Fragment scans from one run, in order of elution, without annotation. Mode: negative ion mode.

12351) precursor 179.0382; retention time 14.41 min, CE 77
42.018 (6), 136.100 (100), 162.098 (3)

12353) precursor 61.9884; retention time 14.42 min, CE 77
45.993 (7), 61.988 (100)

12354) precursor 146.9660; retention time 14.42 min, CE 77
45.994 (4), 61.988 (100), 74.977 (2)

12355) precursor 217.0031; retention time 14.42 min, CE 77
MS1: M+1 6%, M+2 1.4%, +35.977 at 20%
52.344 (6), 55.369 (6), 59.014 (100), 98.162 (5), 150.233 (7), 174.993 (30), 217.003 (8)

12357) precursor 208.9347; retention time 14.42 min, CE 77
49.990 (86), 56.004 (82), 60.066 (100), 63.054 (83), 65.038 (80), 65.071 (86), 69.040 (81), 73.102 (96), 92.127 (88), 105.039 (89), 107.115 (88), 112.877 (83), 122.973 (87), 129.859 (100), 132.097 (90), 164.141 (85), 170.128 (99), 179.971 (98)

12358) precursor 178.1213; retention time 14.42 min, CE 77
43.516 (14), 52.892 (12), 57.709 (13), 87.393 (15), 135.096 (100), 136.100 (13), 157.997 (13)

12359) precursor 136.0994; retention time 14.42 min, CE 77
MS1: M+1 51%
75.442 (8), 95.081 (11), 136.099 (100)

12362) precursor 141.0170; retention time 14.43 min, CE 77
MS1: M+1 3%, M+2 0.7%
59.014 (100)

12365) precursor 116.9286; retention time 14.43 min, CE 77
61.017 (3), 73.030 (14), 99.926 (34), 116.929 (100)

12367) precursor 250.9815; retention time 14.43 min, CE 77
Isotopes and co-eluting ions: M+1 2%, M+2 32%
82.826 (100), 87.491 (98), 88.676 (88)

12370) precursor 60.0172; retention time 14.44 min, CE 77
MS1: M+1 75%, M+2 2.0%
60.017 (100)

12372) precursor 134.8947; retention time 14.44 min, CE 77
75.987 (3), 99.926 (12), 134.895 (100)

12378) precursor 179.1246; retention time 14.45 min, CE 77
42.018 (4), 136.100 (100), 162.098 (4), 179.125 (9)

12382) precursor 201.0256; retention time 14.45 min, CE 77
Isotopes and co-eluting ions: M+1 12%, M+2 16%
46.299 (6), 59.014 (100), 62.035 (5), 62.982 (5)

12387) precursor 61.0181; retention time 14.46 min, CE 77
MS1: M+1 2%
61.018 (100)

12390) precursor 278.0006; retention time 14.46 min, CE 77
61.988 (87), 62.893 (93), 184.008 (90), 201.242 (100)

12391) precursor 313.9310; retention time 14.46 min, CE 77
61.989 (100), 62.868 (13), 88.770 (13), 112.892 (14)

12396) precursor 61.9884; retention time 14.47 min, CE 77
45.994 (6), 61.988 (100)

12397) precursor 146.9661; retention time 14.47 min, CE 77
41.722 (2), 61.988 (100), 70.265 (2), 78.319 (2), 116.744 (2), 120.441 (2)

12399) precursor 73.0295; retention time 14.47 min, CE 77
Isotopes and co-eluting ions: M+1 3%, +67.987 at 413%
72.993 (7), 73.030 (100)

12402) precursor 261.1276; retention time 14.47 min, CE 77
61.411 (12), 65.491 (15), 70.031 (12), 70.748 (15), 72.642 (12), 136.100 (100), 179.125 (42)

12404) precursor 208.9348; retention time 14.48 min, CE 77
50.245 (82), 53.567 (100), 75.793 (86), 109.465 (100), 148.211 (88)

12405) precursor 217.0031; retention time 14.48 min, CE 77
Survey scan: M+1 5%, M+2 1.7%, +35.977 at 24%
59.014 (100), 109.931 (5), 174.992 (30), 217.003 (8)

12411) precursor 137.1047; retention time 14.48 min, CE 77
58.046 (12), 74.024 (16), 78.959 (12), 94.981 (16), 99.926 (16), 119.018 (12), 137.105 (100)

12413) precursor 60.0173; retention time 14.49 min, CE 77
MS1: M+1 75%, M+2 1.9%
60.017 (100)

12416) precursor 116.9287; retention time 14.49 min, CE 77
73.030 (10), 83.920 (2), 99.926 (33), 116.929 (100)

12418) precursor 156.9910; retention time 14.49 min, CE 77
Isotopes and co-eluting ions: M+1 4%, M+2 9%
59.014 (100), 113.878 (9), 150.153 (7)

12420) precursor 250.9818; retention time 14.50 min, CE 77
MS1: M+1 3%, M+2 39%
50.695 (91), 108.031 (100), 190.377 (91)

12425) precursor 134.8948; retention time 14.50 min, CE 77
42.222 (2), 48.426 (2), 48.429 (2), 56.121 (2), 59.417 (2), 94.647 (3), 99.926 (12), 134.895 (100)

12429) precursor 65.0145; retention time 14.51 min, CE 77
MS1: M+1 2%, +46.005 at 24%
41.794 (5), 65.015 (100)

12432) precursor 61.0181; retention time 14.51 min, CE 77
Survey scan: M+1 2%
61.018 (100)

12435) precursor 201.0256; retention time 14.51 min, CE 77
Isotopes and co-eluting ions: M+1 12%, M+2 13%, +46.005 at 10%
56.148 (6), 57.397 (6), 59.014 (100), 94.994 (5), 95.935 (5), 124.509 (5), 141.794 (5)

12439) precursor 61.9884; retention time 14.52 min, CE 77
45.994 (6), 61.988 (100)

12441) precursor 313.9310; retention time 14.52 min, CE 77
54.032 (11), 61.988 (100), 179.213 (12), 194.134 (13), 224.945 (12), 279.318 (11)

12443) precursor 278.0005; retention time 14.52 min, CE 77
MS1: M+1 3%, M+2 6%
51.146 (75), 60.682 (68), 61.989 (100), 83.610 (65), 86.739 (74), 148.682 (67), 173.567 (70), 243.123 (70)

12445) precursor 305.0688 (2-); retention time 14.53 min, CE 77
68.450 (51), 77.086 (48), 88.674 (49), 128.035 (88), 143.047 (100), 342.697 (47), 455.055 (64)

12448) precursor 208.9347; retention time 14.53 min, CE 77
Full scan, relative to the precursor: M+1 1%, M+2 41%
46.781 (99), 47.974 (99), 53.160 (88), 55.808 (93), 65.492 (97), 98.284 (92), 101.788 (89), 114.806 (98), 149.013 (85), 171.081 (100)

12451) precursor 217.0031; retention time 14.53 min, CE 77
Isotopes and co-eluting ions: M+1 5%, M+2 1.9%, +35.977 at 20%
59.014 (100), 98.571 (6), 110.980 (7), 174.993 (38)

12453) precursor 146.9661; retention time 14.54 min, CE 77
43.487 (4), 46.236 (5), 50.428 (6), 58.162 (6), 61.724 (5), 61.988 (100)

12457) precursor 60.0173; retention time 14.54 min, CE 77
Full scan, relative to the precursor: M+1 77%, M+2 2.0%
60.017 (100)

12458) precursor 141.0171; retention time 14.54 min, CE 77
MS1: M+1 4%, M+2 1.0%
59.014 (100)

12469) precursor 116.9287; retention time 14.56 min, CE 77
73.030 (13), 82.906 (2), 99.926 (41), 116.929 (100)

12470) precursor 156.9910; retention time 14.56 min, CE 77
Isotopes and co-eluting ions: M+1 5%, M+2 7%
48.016 (9), 59.014 (100)

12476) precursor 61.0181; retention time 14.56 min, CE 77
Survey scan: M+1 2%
61.018 (100)

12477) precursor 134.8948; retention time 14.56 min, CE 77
54.910 (3), 56.911 (2), 99.926 (15), 134.895 (100)

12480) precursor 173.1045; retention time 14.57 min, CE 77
57.958 (7), 76.970 (33), 131.083 (41), 154.947 (100)

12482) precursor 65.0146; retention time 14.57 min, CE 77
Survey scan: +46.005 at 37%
57.708 (5), 65.015 (100)

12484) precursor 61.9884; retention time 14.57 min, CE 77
45.994 (6), 61.988 (100)

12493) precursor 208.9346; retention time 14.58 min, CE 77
52.357 (94), 56.063 (95), 88.691 (96), 92.228 (89), 102.706 (100), 103.179 (98)

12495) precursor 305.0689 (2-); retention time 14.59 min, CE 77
67.449 (41), 77.704 (46), 78.959 (93), 95.356 (53), 112.556 (41), 128.036 (78), 143.047 (100)

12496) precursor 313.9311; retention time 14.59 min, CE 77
61.989 (100), 97.285 (14), 99.137 (17), 100.493 (15), 124.559 (14)

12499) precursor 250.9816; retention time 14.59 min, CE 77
54.306 (71), 54.751 (83), 60.457 (100), 90.578 (92), 118.343 (76)

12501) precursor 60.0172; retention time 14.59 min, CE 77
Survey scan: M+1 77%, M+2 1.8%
60.017 (100)

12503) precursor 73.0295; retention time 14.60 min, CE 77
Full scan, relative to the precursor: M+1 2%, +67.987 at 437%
50.051 (6), 73.030 (100)

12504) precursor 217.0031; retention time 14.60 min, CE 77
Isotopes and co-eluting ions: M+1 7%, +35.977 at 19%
59.014 (100), 94.981 (6), 174.993 (30), 200.962 (7)

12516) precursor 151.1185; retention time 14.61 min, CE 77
48.359 (4), 53.945 (3), 67.538 (3), 126.673 (3), 129.228 (3), 151.119 (100)

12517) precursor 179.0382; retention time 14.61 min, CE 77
41.065 (3), 42.018 (5), 65.900 (3), 93.001 (3), 132.981 (3), 136.100 (100), 162.097 (3)

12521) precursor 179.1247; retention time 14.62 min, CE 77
42.018 (7), 42.058 (2), 85.088 (3), 136.100 (100), 162.099 (3), 179.125 (8)

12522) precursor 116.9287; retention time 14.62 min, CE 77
73.030 (12), 99.926 (34), 113.897 (2), 116.929 (100)

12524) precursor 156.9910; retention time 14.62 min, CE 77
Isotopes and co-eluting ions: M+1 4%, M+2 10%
59.014 (100), 78.959 (10)

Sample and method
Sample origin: Escherichia coli
Acquired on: Thermo Orbitrap Exploris 240
Time: 2 h
Treatment: untreated growth control
Material: bacterial cell pellet
Strain: clinical isolate
This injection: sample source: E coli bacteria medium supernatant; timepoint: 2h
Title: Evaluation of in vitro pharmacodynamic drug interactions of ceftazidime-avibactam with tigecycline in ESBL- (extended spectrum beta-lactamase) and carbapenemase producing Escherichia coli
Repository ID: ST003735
